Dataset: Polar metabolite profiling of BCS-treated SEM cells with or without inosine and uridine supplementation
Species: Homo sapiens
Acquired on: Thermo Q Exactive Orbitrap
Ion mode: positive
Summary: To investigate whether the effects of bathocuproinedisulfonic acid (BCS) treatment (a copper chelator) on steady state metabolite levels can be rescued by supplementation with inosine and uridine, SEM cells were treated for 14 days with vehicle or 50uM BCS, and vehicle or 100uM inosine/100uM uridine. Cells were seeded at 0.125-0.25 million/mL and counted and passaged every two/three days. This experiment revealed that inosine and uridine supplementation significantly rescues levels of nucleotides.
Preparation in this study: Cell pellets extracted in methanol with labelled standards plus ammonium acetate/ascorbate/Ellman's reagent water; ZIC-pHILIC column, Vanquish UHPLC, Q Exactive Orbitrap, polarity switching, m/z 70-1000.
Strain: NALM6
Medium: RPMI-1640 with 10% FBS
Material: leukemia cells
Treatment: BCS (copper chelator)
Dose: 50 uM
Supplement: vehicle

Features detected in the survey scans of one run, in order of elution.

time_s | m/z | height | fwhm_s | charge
458 | 243.049 | 3.2e5 | 11 | -
458 | 607.061 | 3.2e5 | 7 | -
458 | 111.008 | 3.1e5 | 16 | -
458 | 327.129 | 2.9e5 | 20 | -
458 | 335.091 | 2.9e5 | 20 | -
458 | 141.018 | 2.5e5 | 6 | -
458 | 218.066 | 2.5e5 | 9 | -
458 | 115.050 | 2.4e5 | 17 | -
458 | 136.076 | 2.1e5 | 15 | -
460 | 309.129 | 8.8e5 | 15 | -
460 | 335.081 | 7.0e5 | 17 | -
460 | 72.055 | 7.0e5 | 16 | -
460 | 261.060 | 6.7e5 | 11 | -
460 | 156.029 | 6.5e5 | 14 | -
460 | 395.047 | 6.1e5 | 11 | -
460 | 144.029 | 4.3e5 | 16 | -
460 | 336.325 | 4.1e5 | 26 | -
460 | 415.084 | 3.9e5 | 9 | -
460 | 344.040 | 3.3e5 | 15 | -
460 | 204.050 | 2.6e5 | 11 | -
460 | 398.128 | 1.9e5 | 15 | -
461 | 707.074 | 8.9e5 | 10 | -
461 | 347.058 | 8.0e5 | 21 | -
461 | 78.067 | 7.7e5 | 15 | -
461 | 283.049 | 7.3e5 | 14 | -
461 | 177.039 | 6.6e5 | 10 | -
461 | 128.034 | 6.2e5 | 16 | -
461 | 278.086 | 6.1e5 | 53 | -
461 | 191.066 | 5.8e5 | 18 | -
461 | 293.084 | 4.8e5 | 33 | -
461 | 196.064 | 4.7e5 | 15 | -
461 | 662.060 | 4.7e5 | 9 | -
461 | 552.059 | 4.6e5 | 11 | -
461 | 97.028 | 4.6e5 | 9 | -
461 | 389.055 | 4.4e5 | 16 | -
461 | 605.062 | 4.3e5 | 6 | -
461 | 181.037 | 4.2e5 | 15 | -
461 | 149.044 | 4.1e5 | 6 | -
461 | 131.162 | 4.1e5 | 62 | -
461 | 386.128 | 3.9e5 | 10 | -
461 | 431.146 | 3.7e5 | 11 | -
461 | 297.057 | 3.3e5 | 10 | -
461 | 414.123 | 3.2e5 | 22 | -
461 | 215.055 | 3.2e5 | 9 | -
461 | 194.085 | 3.1e5 | 32 | -
461 | 246.069 | 3.1e5 | 7 | -
461 | 428.139 | 2.8e5 | 20 | -
461 | 415.028 | 2.7e5 | 7 | -
461 | 420.318 | 2.7e5 | 20 | -
461 | 197.044 | 2.5e5 | 9 | -
461 | 663.452 | 2.5e5 | 33 | -
461 | 316.139 | 2.3e5 | 13 | -
461 | 457.203 | 2.0e5 | 43 | -
462 | 132.108 | 9.0e5 | 6 | -
462 | 314.107 | 8.9e5 | 8 | -
462 | 225.048 | 7.3e5 | 11 | -
462 | 293.097 | 7.3e5 | 16 | -
462 | 296.097 | 7.2e5 | 13 | -
462 | 287.043 | 7.0e5 | 15 | -
462 | 393.102 | 6.7e5 | 10 | -
462 | 167.045 | 6.6e5 | 14 | -
462 | 301.053 | 4.2e5 | 9 | -
462 | 199.060 | 4.2e5 | 9 | -
462 | 289.055 | 4.2e5 | 20 | -
462 | 231.047 | 3.7e5 | 20 | -
462 | 173.044 | 2.7e5 | 13 | -
462 | 188.176 | 2.6e5 | 37 | -
462 | 416.139 | 2.6e5 | 10 | -
462 | 603.064 | 2.6e5 | 9 | -
462 | 327.008 | 2.6e5 | 102 | -
462 | 85.028 | 2.2e5 | 9 | -
462 | 735.570 | 2.0e5 | 18 | -
462 | 774.598 | 2.0e5 | 28 | -
462 | 233.065 | 1.7e5 | 8 | -
462 | 368.098 | 1.7e5 | 8 | -
463 | 84.044 | 7.7e5 | 11 | -
463 | 323.094 | 6.8e5 | 15 | -
463 | 159.076 | 6.2e5 | 17 | -
463 | 132.027 | 6.0e5 | 8 | -
463 | 268.102 | 6.0e5 | 18 | -
463 | 164.092 | 5.9e5 | 14 | -
463 | 288.055 | 4.5e5 | 6 | -
463 | 409.076 | 4.4e5 | 23 | -
463 | 239.139 | 3.7e5 | 112 | -
463 | 403.304 | 2.9e5 | 13 | -
463 | 438.378 | 2.3e5 | 26 | -
463 | 813.683 | 2.2e5 | 18 | -
463 | 370.051 | 2.1e5 | 14 | -
463 | 808.583 | 2.0e5 | 17 | -
463 | 114.091 | 1.8e5 | 26 | -
463 | 190.071 | 1.7e5 | 8 | -
463 | 245.194 | 1.5e5 | 20 | -
464 | 281.097 | 7.0e5 | 14 | -
464 | 276.071 | 5.1e5 | 16 | -
464 | 136.112 | 4.1e5 | 119 | -
464 | 721.505 | 3.9e5 | 58 | 1
464 | 204.044 | 3.9e5 | 20 | -
464 | 178.134 | 3.0e5 | 38 | -
464 | 190.107 | 2.6e5 | 21 | -
464 | 198.149 | 2.3e5 | 26 | -
464 | 188.092 | 2.1e5 | 9 | -
464 | 400.253 | 1.9e5 | 20 | -
464 | 426.124 | 1.6e5 | 8 | -
464 | 84.508 | 1.4e5 | 38 | -
465 | 132.119 | 3.0e5 | 12 | -
465 | 371.041 | 3.0e5 | 24 | -
465 | 178.159 | 2.6e5 | 99 | -
465 | 91.054 | 1.5e5 | 26 | -
465 | 794.603 | 1.4e5 | 13 | -
465 | 123.080 | 1.2e5 | 17 | -
465 | 216.087 | 1.1e5 | 13 | -
467 | 83.060 | 8.4e5 | 304 | -
467 | 91.058 | 5.1e5 | 14 | -
467 | 178.123 | 3.9e5 | 24 | -
467 | 72.081 | 3.7e5 | 15 | -
467 | 345.056 | 3.2e5 | 14 | -
467 | 297.092 | 2.2e5 | 7 | -
467 | 763.598 | 1.8e5 | 17 | -
468 | 158.154 | 5.8e5 | 22 | -
468 | 280.102 | 5.8e5 | 16 | -
468 | 234.061 | 4.1e5 | 14 | -
468 | 248.035 | 3.7e5 | 16 | -
468 | 228.111 | 3.1e5 | 8 | -
468 | 811.602 | 2.8e5 | 39 | -
468 | 327.129 | 2.5e5 | 7 | -
468 | 192.087 | 1.9e5 | 9 | -
468 | 312.114 | 1.9e5 | 18 | -
468 | 746.603 | 1.7e5 | 9 | -
468 | 233.113 | 1.7e5 | 7 | -
469 | 457.303 | 4.0e5 | 130 | -
469 | 173.201 | 3.1e5 | 37 | -
469 | 234.076 | 2.3e5 | 9 | -
469 | 189.196 | 2.2e5 | 20 | -
469 | 202.180 | 1.7e5 | 15 | -
469 | 208.169 | 1.6e5 | 22 | -
469 | 81.045 | 1.4e5 | 15 | -
469 | 321.078 | 1.3e5 | 6 | -
469 | 71.939 | 1.2e5 | 26 | -
469 | 213.123 | 1.0e5 | 6 | -
470 | 123.989 | 3.9e5 | 17 | -
470 | 132.037 | 3.8e5 | 12 | -
470 | 459.073 | 2.9e5 | 15 | -
470 | 123.100 | 2.5e5 | 33 | -
470 | 431.079 | 1.5e5 | 9 | -
470 | 283.078 | 1.1e5 | 15 | -
470 | 216.196 | 9.4e4 | 10 | -
471 | 300.201 | 2.0e5 | 13 | -
471 | 412.389 | 1.6e5 | 17 | -
471 | 337.329 | 8.8e4 | 9 | -
472 | 132.072 | 7.7e5 | 8 | -
472 | 102.128 | 4.2e5 | 23 | -
472 | 542.069 | 3.4e5 | 14 | -
473 | 419.081 | 3.9e5 | 22 | -
473 | 463.088 | 3.0e5 | 15 | -
473 | 270.102 | 2.4e5 | 29 | -
473 | 582.989 | 1.9e5 | 18 | -
473 | 123.040 | 1.8e5 | 16 | -
473 | 400.144 | 1.0e5 | 6 | -
475 | 314.147 | 1.3e5 | 7 | -
475 | 396.113 | 1.0e5 | 13 | -
475 | 73.901 | 9.4e4 | 8 | -
476 | 461.358 | 8.3e5 | 18 | 1
476 | 444.379 | 5.8e5 | 17 | -
476 | 686.096 | 4.4e5 | 13 | -
476 | 73.790 | 4.1e5 | 14 | -
476 | 154.100 | 4.0e5 | 15 | -
476 | 172.133 | 2.3e5 | 24 | -
476 | 297.134 | 1.9e5 | 18 | -
476 | 680.478 | 1.8e5 | 24 | -
476 | 155.107 | 1.3e5 | 6 | -
476 | 384.295 | 1.3e5 | 12 | -
476 | 166.086 | 1.3e5 | 12 | -
476 | 242.175 | 1.0e5 | 12 | -
477 | 130.043 | 7.9e5 | 7 | -
477 | 147.067 | 7.2e5 | 20 | -
477 | 151.096 | 1.9e5 | 16 | -
477 | 410.374 | 1.9e5 | 12 | -
477 | 129.102 | 1.5e5 | 16 | -
477 | 323.012 | 1.4e5 | 6 | -
477 | 524.058 | 1.3e5 | 10 | -
478 | 130.009 | 8.5e5 | 14 | -
478 | 147.029 | 6.6e5 | 10 | -
478 | 130.087 | 4.3e5 | 3 | -
478 | 151.048 | 2.6e5 | 7 | -
478 | 229.118 | 2.6e5 | 23 | -
478 | 428.036 | 1.6e5 | 14 | -
478 | 152.032 | 1.5e5 | 12 | -
478 | 115.123 | 1.4e5 | 9 | -
478 | 477.081 | 1.2e5 | 8 | -
478 | 280.162 | 1.1e5 | 16 | -
479 | 130.040 | 4.8e5 | 9 | -
479 | 147.065 | 4.8e5 | 17 | -
479 | 293.145 | 3.4e5 | 7 | -
479 | 251.185 | 3.2e5 | 15 | -
479 | 170.092 | 2.3e5 | 15 | -
479 | 179.064 | 1.5e5 | 14 | -
479 | 190.050 | 1.5e5 | 25 | -
479 | 413.021 | 1.2e5 | 7 | -
479 | 225.039 | 1.1e5 | 6 | -
479 | 848.132 | 1.1e5 | 7 | -
480 | 92.016 | 4.3e5 | 10 | -
480 | 174.087 | 4.1e5 | 14 | -
480 | 85.052 | 2.9e5 | 5 | -
480 | 169.986 | 2.7e5 | 8 | -
480 | 298.039 | 2.4e5 | 11 | -
480 | 172.152 | 2.3e5 | 41 | -
480 | 626.977 | 2.0e5 | 20 | -
480 | 164.143 | 2.0e5 | 16 | -
480 | 152.047 | 1.5e5 | 20 | -
480 | 392.062 | 1.5e5 | 10 | -
480 | 200.164 | 1.5e5 | 13 | -
482 | 263.002 | 1.7e5 | 8 | -
482 | 350.326 | 1.4e5 | 17 | -
483 | 348.139 | 8.7e5 | 22 | -
483 | 130.033 | 4.3e5 | 17 | -
483 | 488.358 | 2.7e5 | 46 | -
483 | 256.175 | 1.8e5 | 29 | -
483 | 482.405 | 1.8e5 | 29 | -
484 | 172.080 | 7.5e5 | 25 | -
484 | 126.026 | 5.8e5 | 14 | -
484 | 143.048 | 5.0e5 | 5 | -
484 | 147.086 | 4.9e5 | 20 | -
484 | 147.056 | 3.5e5 | 17 | -
484 | 449.050 | 3.3e5 | 19 | -
484 | 158.096 | 2.4e5 | 29 | -
484 | 420.318 | 1.6e5 | 17 | -
484 | 200.184 | 1.3e5 | 18 | -
485 | 85.052 | 5.6e5 | 13 | -
485 | 126.060 | 4.7e5 | 7 | -
485 | 273.018 | 4.6e5 | 21 | -
485 | 125.985 | 3.7e5 | 8 | -
485 | 521.994 | 2.0e5 | 9 | -
485 | 125.090 | 1.9e5 | 15 | -
485 | 789.128 | 1.8e5 | 10 | -
485 | 153.033 | 1.2e5 | 13 | -
486 | 92.016 | 6.1e5 | 17 | -
486 | 361.182 | 4.0e5 | 25 | -
486 | 473.119 | 3.6e5 | 15 | -
486 | 119.086 | 2.6e5 | 76 | -
486 | 552.082 | 2.4e5 | 15 | -
486 | 125.071 | 1.9e5 | 21 | -
486 | 124.039 | 1.9e5 | 17 | -
487 | 365.071 | 4.1e5 | 13 | -
487 | 507.126 | 3.7e5 | 15 | -
487 | 876.106 | 2.8e5 | 10 | -
487 | 80.964 | 2.4e5 | 9 | -
487 | 239.139 | 2.0e5 | 16 | -
487 | 185.056 | 2.0e5 | 21 | -
488 | 143.049 | 6.7e5 | 9 | -
488 | 751.093 | 5.2e5 | 14 | -
488 | 335.091 | 3.0e5 | 22 | -
488 | 388.034 | 2.6e5 | 8 | -
488 | 427.099 | 1.5e5 | 13 | -
490 | 147.084 | 9.3e5 | 17 | -
490 | 266.087 | 6.1e5 | 22 | -
490 | 126.060 | 5.1e5 | 9 | -
490 | 775.071 | 4.6e5 | 18 | -
490 | 85.028 | 3.9e5 | 11 | -
490 | 127.019 | 3.9e5 | 19 | -
490 | 147.096 | 3.0e5 | 9 | -
490 | 264.071 | 2.1e5 | 21 | -
490 | 324.528 | 1.9e5 | 8 | -
491 | 301.114 | 4.8e5 | 13 | -
491 | 112.023 | 4.2e5 | 20 | -
491 | 387.035 | 4.2e5 | 14 | -
491 | 628.076 | 2.9e5 | 13 | -
491 | 147.058 | 2.7e5 | 21 | -
491 | 279.071 | 2.0e5 | 13 | -
491 | 127.028 | 1.5e5 | 16 | -
492 | 450.104 | 4.0e5 | 16 | -
492 | 130.067 | 3.2e5 | 11 | -
492 | 470.077 | 2.9e5 | 17 | -
492 | 415.008 | 2.1e5 | 24 | -
492 | 190.119 | 1.8e5 | 20 | -
492 | 272.043 | 1.4e5 | 13 | -
492 | 327.008 | 1.3e5 | 15 | -
492 | 198.053 | 1.3e5 | 7 | -
493 | 305.050 | 2.3e5 | 21 | -
493 | 428.139 | 2.3e5 | 25 | -
493 | 500.055 | 2.1e5 | 21 | -
493 | 409.089 | 2.0e5 | 31 | -
493 | 861.113 | 1.6e5 | 15 | -
494 | 335.081 | 9.0e5 | 19 | -
494 | 146.980 | 5.8e5 | 25 | -
494 | 193.054 | 4.0e5 | 25 | -
494 | 323.060 | 3.3e5 | 16 | -
494 | 218.066 | 2.9e5 | 18 | -
494 | 322.076 | 2.4e5 | 22 | -
494 | 487.074 | 1.9e5 | 11 | -
494 | 192.055 | 1.6e5 | 8 | -
494 | 338.085 | 1.6e5 | 14 | -
494 | 746.566 | 1.5e5 | 14 | -
495 | 159.029 | 4.6e5 | 18 | -
495 | 215.066 | 3.7e5 | 22 | -
495 | 111.008 | 3.3e5 | 17 | -
495 | 97.028 | 3.1e5 | 16 | -
495 | 363.062 | 2.7e5 | 17 | -
495 | 72.044 | 2.5e5 | 14 | -
495 | 538.044 | 2.2e5 | 15 | -
495 | 188.055 | 2.1e5 | 10 | -
495 | 362.020 | 1.8e5 | 7 | -
495 | 225.071 | 1.7e5 | 19 | -
495 | 321.079 | 1.7e5 | 10 | -
495 | 333.569 | 1.5e5 | 11 | -
496 | 394.078 | 7.2e5 | 19 | -
496 | 255.016 | 6.5e5 | 17 | -
496 | 373.037 | 6.0e5 | 17 | -
496 | 351.055 | 2.9e5 | 21 | -
496 | 253.091 | 2.8e5 | 21 | -
496 | 260.076 | 1.8e5 | 18 | -
496 | 395.026 | 1.6e5 | 8 | -
496 | 349.074 | 1.6e5 | 9 | -
496 | 405.099 | 1.3e5 | 6 | -
498 | 377.087 | 9.0e5 | 19 | -
498 | 237.006 | 6.6e5 | 16 | -
498 | 365.105 | 6.0e5 | 17 | -
498 | 268.102 | 4.0e5 | 21 | -
498 | 360.149 | 3.4e5 | 17 | -
498 | 446.186 | 2.7e5 | 15 | -
498 | 379.136 | 2.6e5 | 14 | -
498 | 393.081 | 2.2e5 | 18 | -
498 | 312.092 | 1.8e5 | 21 | -
498 | 274.103 | 1.4e5 | 8 | -
498 | 363.091 | 1.2e5 | 7 | -
498 | 214.180 | 1.1e5 | 9 | -
499 | 276.998 | 7.0e5 | 15 | -
499 | 486.072 | 6.8e5 | 21 | -
499 | 113.023 | 5.7e5 | 19 | -
499 | 190.071 | 4.1e5 | 15 | -
499 | 245.077 | 3.8e5 | 10 | -
499 | 435.019 | 3.1e5 | 14 | -
499 | 239.066 | 2.8e5 | 22 | -
499 | 611.085 | 2.8e5 | 16 | -
499 | 461.016 | 2.3e5 | 8 | -
499 | 197.056 | 2.1e5 | 10 | -
499 | 131.162 | 2.1e5 | 15 | -
499 | 326.107 | 1.9e5 | 8 | -
499 | 399.033 | 1.9e5 | 13 | -
499 | 310.039 | 1.7e5 | 15 | -
499 | 214.995 | 1.7e5 | 5 | -
499 | 284.028 | 1.5e5 | 6 | -
499 | 461.357 | 1.5e5 | 5 | -
499 | 508.054 | 1.5e5 | 13 | -
500 | 399.012 | 7.5e5 | 16 | 1
500 | 342.102 | 6.6e5 | 19 | -
500 | 329.061 | 4.6e5 | 13 | -
500 | 293.084 | 4.2e5 | 14 | -
500 | 551.073 | 4.1e5 | 23 | -
500 | 345.042 | 3.1e5 | 14 | -
500 | 214.032 | 3.0e5 | 14 | -
500 | 344.108 | 2.9e5 | 18 | -
500 | 398.018 | 2.9e5 | 19 | -
500 | 375.052 | 2.7e5 | 14 | -
500 | 633.067 | 2.5e5 | 11 | -
500 | 145.097 | 2.0e5 | 14 | -
500 | 540.045 | 2.0e5 | 18 | -
500 | 303.118 | 1.6e5 | 11 | -
500 | 758.080 | 1.5e5 | 16 | -
500 | 768.551 | 1.4e5 | 10 | -
501 | 87.044 | 7.9e5 | 17 | -
501 | 393.102 | 7.5e5 | 26 | -
501 | 88.039 | 7.3e5 | 11 | -
501 | 293.097 | 6.5e5 | 22 | -
501 | 257.076 | 5.6e5 | 17 | -
501 | 321.092 | 5.1e5 | 17 | -
501 | 134.058 | 4.9e5 | 11 | -
501 | 173.056 | 4.5e5 | 13 | -
501 | 319.063 | 3.5e5 | 17 | -
501 | 347.058 | 3.2e5 | 19 | -
501 | 743.087 | 2.4e5 | 10 | -
501 | 419.110 | 2.1e5 | 22 | -
501 | 98.984 | 2.1e5 | 9 | -
501 | 154.050 | 1.8e5 | 17 | -
501 | 230.027 | 1.8e5 | 15 | -
501 | 736.099 | 1.7e5 | 15 | -
501 | 320.060 | 1.5e5 | 15 | -
501 | 70.029 | 1.4e5 | 6 | -
501 | 164.055 | 1.4e5 | 9 | -
501 | 308.097 | 1.2e5 | 8 | -
502 | 74.024 | 8.3e5 | 13 | -
502 | 492.114 | 3.8e5 | 9 | -
502 | 291.068 | 2.7e5 | 18 | -
502 | 173.021 | 2.3e5 | 17 | -
502 | 301.053 | 1.8e5 | 16 | -
502 | 138.055 | 1.4e5 | 9 | -
502 | 124.039 | 1.0e5 | 7 | -
503 | 157.061 | 2.9e5 | 21 | -
503 | 459.072 | 2.5e5 | 21 | -
503 | 567.055 | 2.3e5 | 16 | -
503 | 227.102 | 1.1e5 | 6 | -
504 | 165.087 | 9.1e5 | 6 | -
504 | 86.060 | 8.8e5 | 17 | -
504 | 166.071 | 7.7e5 | 17 | -
504 | 324.092 | 7.2e5 | 8 | -
504 | 206.066 | 5.4e5 | 14 | -
504 | 133.020 | 2.4e5 | 13 | -
504 | 251.095 | 1.4e5 | 16 | -
504 | 216.086 | 1.2e5 | 14 | -
506 | 213.122 | 3.2e5 | 15 | -
506 | 131.056 | 2.8e5 | 6 | -
